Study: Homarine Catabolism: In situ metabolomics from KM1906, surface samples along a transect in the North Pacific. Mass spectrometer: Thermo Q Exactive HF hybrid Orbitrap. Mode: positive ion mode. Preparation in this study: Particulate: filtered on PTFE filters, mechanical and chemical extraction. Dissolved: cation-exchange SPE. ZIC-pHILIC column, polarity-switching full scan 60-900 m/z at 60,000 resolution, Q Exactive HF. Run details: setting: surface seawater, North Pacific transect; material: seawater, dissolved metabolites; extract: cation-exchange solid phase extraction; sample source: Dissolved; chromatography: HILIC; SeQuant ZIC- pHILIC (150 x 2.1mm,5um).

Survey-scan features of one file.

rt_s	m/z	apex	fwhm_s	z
295	123.941	2.5e4	16	-
295	95.801	2.3e4	19	-
295	130.065	1.9e4	10	-
295	193.061	1.8e4	53	-
295	399.394	1.6e4	8	-
296	128.071	5.2e4	60	-
296	126.091	2.0e4	46	-
297	388.212	2.6e4	66	-
297	187.108	2.2e4	28	-
297	233.055	2.2e4	35	-
297	141.983	1.6e4	29	-
298	97.040	9.8e4	13	-
298	97.051	4.8e4	6	-
298	125.082	3.5e4	9	-
298	100.040	3.5e4	35	-
298	191.164	2.8e4	35	-
298	105.070	2.3e4	7	-
298	213.077	1.9e4	29	-
298	200.128	1.9e4	29	-
298	240.232	1.7e4	8	-
299	120.056	5.8e4	10	-
299	69.045	4.9e4	22	-
299	107.061	4.5e4	13	-
299	155.045	3.3e4	23	-
299	198.128	2.8e4	125	-
299	84.081	2.7e4	26	-
299	427.108	2.5e4	20	-
299	159.022	2.4e4	12	-
299	137.071	2.0e4	28	-
299	158.096	2.0e4	9	-
299	199.049	2.0e4	45	-
299	229.061	1.9e4	22	-
299	73.040	1.9e4	28	-
299	165.139	1.8e4	17	-
299	153.077	1.7e4	22	-
300	354.051	6.3e4	131	-
300	192.944	5.1e4	30	-
300	123.055	4.3e4	11	-
300	136.050	4.2e4	6	-
300	277.922	3.8e4	19	-
300	257.056	2.6e4	55	-
300	113.046	2.5e4	5	-
300	178.123	2.2e4	22	-
300	202.144	1.8e4	10	-
300	185.154	1.8e4	9	-
301	106.065	2.6e4	17	-
301	339.088	2.3e4	19	-
301	183.102	1.9e4	26	-
301	163.061	1.8e4	12	-
302	84.056	3.3e4	22	-
302	234.040	2.1e4	18	-
302	136.076	2.1e4	24	-
303	71.050	2.0e4	11	-
303	157.097	1.7e4	8	-
304	111.067	3.0e4	26	-
304	77.039	2.8e4	77	-
304	289.248	2.1e4	23	-
304	432.238	1.7e4	15	-
304	153.066	1.7e4	13	-
304	227.212	1.6e4	10	-
305	169.097	2.4e4	26	-
305	284.295	1.6e4	6	-
306	206.045	3.6e4	38	-
306	190.069	2.9e4	41	-
306	115.076	2.3e4	17	-
306	275.277	1.9e4	12	-
306	181.097	1.6e4	11	-
306	113.071	2.4e4	16	-
306	180.040	2.3e4	17	-
307	182.109	4.2e4	25	-
307	493.327	1.9e4	11	-
307	297.041	1.7e4	14	-
307	242.056	1.6e4	6	-
308	404.032	2.6e4	34	-
308	129.066	2.0e4	19	-
308	198.149	1.7e4	7	-
309	141.113	7.2e4	9	-
309	153.091	2.2e4	14	-
309	194.997	1.6e4	13	-
310	143.083	8.9e4	4	-
310	84.058	3.1e4	35	-
310	218.211	2.0e4	17	-
310	139.112	1.8e4	12	-
310	469.939	1.8e4	19	-
311	187.061	1.9e4	11	-
311	105.070	1.6e4	6	-
312	198.185	2.5e4	62	-
312	268.154	1.7e4	5	-
313	234.133	1.9e4	7	-
314	180.096	5.1e4	29	-
314	88.051	2.5e4	22	-
314	84.045	2.0e4	12	-
314	240.066	1.8e4	6	-
314	151.112	1.8e4	6	-
315	134.090	8.0e4	31	-
315	288.289	3.4e4	146	-
315	71.069	2.3e4	64	-
316	274.274	9.0e4	261	-
316	98.985	4.2e4	115	-
316	105.034	2.2e4	25	-
316	95.019	2.1e4	57	-
316	248.163	2.1e4	148	-
316	255.075	2.0e4	12	-
316	161.092	2.0e4	6	-
316	131.163	1.6e4	9	-
317	98.090	5.0e4	7	-
317	133.084	4.1e4	21	-
317	117.102	2.3e4	28	-
317	209.013	2.1e4	17	-
317	214.984	1.6e4	5	-
317	151.091	4.8e4	32	-
317	164.136	3.2e4	8	-
317	117.066	3.1e4	28	-
317	243.055	2.9e4	36	-
318	234.185	4.7e4	14	-
318	356.280	2.6e4	13	-
318	126.075	1.9e4	97	-
319	156.029	6.8e4	28	-
319	355.368	3.2e4	78	-
319	166.072	2.5e4	25	-
319	281.056	2.4e4	42	-
319	141.983	2.4e4	9	-
319	240.077	2.0e4	9	-
320	125.090	6.7e4	125	-
321	172.152	3.6e4	17	-
321	181.108	3.2e4	12	-
322	102.092	1.1e5	161	-
322	207.018	6.8e4	81	-
322	171.138	4.3e4	8	-
322	140.143	3.9e4	7	-
322	248.163	3.3e4	11	-
322	206.140	3.2e4	87	-
323	185.165	5.1e4	14	-
323	680.481	3.1e4	22	-
324	227.290	5.1e4	11	-
324	708.512	4.5e4	47	-
324	186.197	4.2e4	18	-
324	138.477	3.9e4	15	-
324	353.936	3.7e4	14	-
324	191.111	3.2e4	17	-
324	172.097	2.4e4	7	-
325	226.160	6.4e4	34	-
325	335.978	4.5e4	15	-
325	181.108	3.6e4	21	-
325	244.263	3.3e4	14	-
326	132.066	6.6e4	28	-
326	178.986	4.8e4	16	-
326	474.894	4.5e4	15	-
326	101.108	2.8e4	16	-
326	391.961	4.8e4	6	-
326	384.403	4.7e4	18	-
326	91.051	3.6e4	5	-
326	278.903	3.3e4	16	-
326	105.045	3.2e4	4	-
327	336.326	5.4e4	68	-
327	73.077	5.3e4	31	-
327	313.996	5.2e4	14	-
327	215.045	2.7e4	7	-
327	73.085	2.6e4	12	-
328	103.087	7.8e4	24	-
328	101.071	5.7e4	14	-
328	137.054	5.4e4	30	-
328	228.232	4.9e4	48	-
328	133.105	4.0e4	13	-
328	198.128	3.2e4	5	-
329	166.050	4.8e4	17	-
329	84.058	3.4e4	7	-
330	79.042	4.3e4	14	-
331	230.248	6.7e4	90	-
331	144.087	5.4e4	32	-
331	106.053	3.3e4	29	-
332	141.509	4.2e4	14	-
332	156.150	4.1e4	8	-
332	124.008	2.5e4	10	-
333	223.096	4.9e4	11	-
333	167.045	4.1e4	12	-
333	171.138	3.1e4	8	-
334	492.324	7.0e4	278	-
334	105.045	4.4e4	42	-
335	251.991	6.0e4	114	-
335	392.288	4.4e4	27	-
335	170.027	3.3e4	6	-
336	217.061	9.7e4	8	-
336	424.263	6.7e4	48	-
336	126.066	4.3e4	26	-
336	354.099	3.8e4	52	-
337	355.368	3.7e4	11	-
337	292.014	1.1e5	288	-
337	137.635	6.2e4	20	-
337	141.162	6.0e4	10	-
337	123.986	3.4e4	26	-
337	140.985	3.2e4	7	-
338	78.034	7.0e4	32	-
338	93.041	6.9e4	48	-
338	127.050	6.5e4	43	-
338	229.072	5.9e4	21	-
338	91.042	5.8e4	41	-
338	79.042	3.9e4	5	-
339	223.977	7.1e4	78	-
339	116.071	4.8e4	17	-
